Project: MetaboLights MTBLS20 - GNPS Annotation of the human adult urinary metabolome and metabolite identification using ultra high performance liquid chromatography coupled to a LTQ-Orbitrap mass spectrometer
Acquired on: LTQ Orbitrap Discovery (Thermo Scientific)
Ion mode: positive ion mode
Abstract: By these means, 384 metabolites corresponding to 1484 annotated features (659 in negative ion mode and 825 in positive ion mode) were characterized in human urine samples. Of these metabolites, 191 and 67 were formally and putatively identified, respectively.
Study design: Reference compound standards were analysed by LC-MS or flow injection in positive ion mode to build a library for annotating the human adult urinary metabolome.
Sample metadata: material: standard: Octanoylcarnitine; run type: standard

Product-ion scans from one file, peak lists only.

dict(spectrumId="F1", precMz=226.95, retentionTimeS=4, peaks=[(80.53, 999), (86.07, 226), (86.10, 291), (90.98, 618), (158.96, 886), (165.47, 330), (169.88, 533), (189.12, 999), (201.37, 406), (215.59, 259)])

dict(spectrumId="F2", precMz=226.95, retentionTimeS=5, peaks=[(80.53, 477), (86.10, 214), (86.12, 191), (169.87, 320), (176.48, 191), (189.12, 999), (189.15, 453), (193.64, 148), (193.72, 343), (201.38, 274)])

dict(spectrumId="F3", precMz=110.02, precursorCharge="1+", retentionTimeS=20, peaks=[(68.99, 176), (78.00, 76), (83.00, 333), (89.51, 999), (98.51, 134)])

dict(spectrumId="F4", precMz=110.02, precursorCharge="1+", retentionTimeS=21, peaks=[(68.99, 159), (78.00, 77), (80.53, 41), (83.00, 342), (89.51, 999), (98.51, 129)])

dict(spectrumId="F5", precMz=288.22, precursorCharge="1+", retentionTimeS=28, peaks=[(80.53, 417), (86.10, 126), (165.47, 209), (169.87, 420), (176.48, 132), (189.12, 479), (193.72, 215), (201.37, 245), (230.15, 372), (231.15, 999)])

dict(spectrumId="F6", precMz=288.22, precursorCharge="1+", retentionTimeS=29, peaks=[(80.53, 362), (85.03, 116), (86.07, 124), (176.48, 177), (189.12, 504), (201.37, 382), (201.46, 138), (215.59, 169), (230.15, 329), (231.15, 999)])

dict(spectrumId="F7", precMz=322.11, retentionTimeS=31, peaks=[(80.53, 922), (86.12, 183), (169.87, 188), (189.06, 196), (189.12, 999), (193.71, 345), (193.79, 220), (201.37, 339), (316.83, 444), (322.11, 846)])

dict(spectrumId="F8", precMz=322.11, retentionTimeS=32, peaks=[(80.53, 353), (86.12, 199), (136.75, 217), (169.87, 274), (189.06, 192), (189.12, 999), (201.37, 308), (215.59, 226), (316.78, 264), (322.11, 999)])

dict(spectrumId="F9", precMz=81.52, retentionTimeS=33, peaks=[(51.55, 63), (53.76, 55), (53.76, 59), (61.01, 999), (67.32, 56), (70.01, 145), (70.03, 56), (70.65, 50), (78.86, 56), (81.52, 158)])

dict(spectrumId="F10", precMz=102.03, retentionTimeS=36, peaks=[(61.01, 999), (70.01, 136), (80.52, 45), (80.52, 225), (81.52, 419), (86.05, 48), (86.07, 110), (86.10, 97), (86.12, 41), (86.48, 43)])

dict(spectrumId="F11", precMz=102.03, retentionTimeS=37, peaks=[(61.01, 999), (70.01, 129), (80.52, 50), (80.53, 106), (81.52, 459), (86.07, 53), (86.10, 63), (86.12, 40), (90.53, 52), (97.81, 39)])

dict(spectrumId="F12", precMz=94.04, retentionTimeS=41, peaks=[(61.34, 87), (67.02, 462), (73.53, 999), (80.52, 336), (80.53, 254), (82.54, 126), (86.07, 210), (86.09, 278), (86.12, 249), (86.47, 100)])

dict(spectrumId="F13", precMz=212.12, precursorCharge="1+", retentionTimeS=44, peaks=[(80.52, 202), (80.53, 130), (86.10, 108), (94.06, 113), (119.06, 144), (169.88, 340), (189.12, 725), (193.72, 149), (201.37, 226), (212.12, 999)])

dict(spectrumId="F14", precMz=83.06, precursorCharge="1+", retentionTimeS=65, peaks=[(54.40, 79), (58.28, 81), (58.65, 87), (67.23, 77), (73.54, 97), (78.08, 67), (80.52, 141), (80.52, 999), (80.53, 281), (80.99, 76)])

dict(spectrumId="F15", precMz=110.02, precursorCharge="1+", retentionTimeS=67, peaks=[(68.99, 134), (78.00, 83), (80.52, 36), (80.52, 34), (80.53, 57), (83.00, 378), (86.09, 26), (86.12, 30), (89.51, 999), (98.51, 139)])

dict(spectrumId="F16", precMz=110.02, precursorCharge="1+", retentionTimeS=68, peaks=[(68.99, 121), (78.00, 69), (80.52, 25), (80.53, 39), (83.00, 381), (86.07, 44), (86.09, 39), (86.12, 24), (89.51, 999), (98.51, 133)])

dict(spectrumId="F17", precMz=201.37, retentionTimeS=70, peaks=[(80.53, 706), (84.42, 114), (86.07, 145), (86.09, 151), (165.47, 151), (169.87, 322), (176.48, 128), (189.12, 999), (201.10, 323), (201.38, 528)])

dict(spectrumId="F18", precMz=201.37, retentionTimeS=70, peaks=[(80.52, 256), (80.53, 581), (169.87, 174), (189.12, 999), (189.14, 596), (189.18, 181), (193.63, 222), (193.71, 415), (201.30, 195), (201.38, 638)])

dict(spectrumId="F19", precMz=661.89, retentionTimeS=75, peaks=[(189.12, 918), (193.63, 202), (193.71, 359), (201.37, 217), (201.38, 320), (316.79, 263), (322.11, 999), (337.68, 491), (459.62, 826), (661.86, 592)])

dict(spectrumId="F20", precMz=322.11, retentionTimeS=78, peaks=[(86.12, 116), (136.75, 141), (169.87, 380), (189.12, 672), (201.36, 126), (201.38, 273), (201.46, 126), (316.79, 200), (322.05, 160), (322.11, 999)])

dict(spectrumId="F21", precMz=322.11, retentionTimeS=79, peaks=[(80.53, 245), (80.53, 334), (86.07, 201), (86.09, 243), (136.75, 187), (169.87, 275), (189.12, 803), (193.71, 202), (201.38, 608), (322.12, 999)])

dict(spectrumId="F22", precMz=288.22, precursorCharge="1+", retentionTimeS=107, peaks=[(80.53, 157), (85.03, 87), (127.11, 39), (165.47, 34), (169.87, 66), (189.12, 152), (201.29, 35), (201.38, 114), (229.14, 529), (288.22, 999)])

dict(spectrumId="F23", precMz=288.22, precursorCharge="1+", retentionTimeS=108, peaks=[(80.53, 72), (85.03, 178), (86.09, 56), (127.11, 89), (165.47, 56), (169.87, 59), (189.13, 109), (193.71, 56), (201.38, 120), (229.14, 999)])

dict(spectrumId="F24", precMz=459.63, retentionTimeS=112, peaks=[(169.87, 333), (189.12, 999), (189.13, 999), (193.71, 337), (201.38, 373), (304.01, 245), (316.78, 449), (322.10, 890), (337.69, 277), (459.64, 552)])

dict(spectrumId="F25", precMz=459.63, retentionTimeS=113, peaks=[(169.87, 304), (189.12, 457), (193.71, 104), (201.37, 116), (201.39, 146), (304.02, 112), (322.05, 115), (322.10, 999), (337.68, 148), (459.65, 140)])

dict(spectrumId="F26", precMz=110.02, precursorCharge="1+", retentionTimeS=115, peaks=[(68.99, 123), (78.00, 75), (80.53, 109), (83.00, 364), (86.05, 23), (86.07, 44), (86.09, 32), (89.51, 999), (98.51, 138)])

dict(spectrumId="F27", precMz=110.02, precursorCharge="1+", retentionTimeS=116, peaks=[(68.99, 127), (78.00, 88), (80.53, 67), (80.98, 25), (83.00, 359), (86.09, 36), (86.12, 44), (86.14, 22), (89.51, 999), (98.51, 130)])
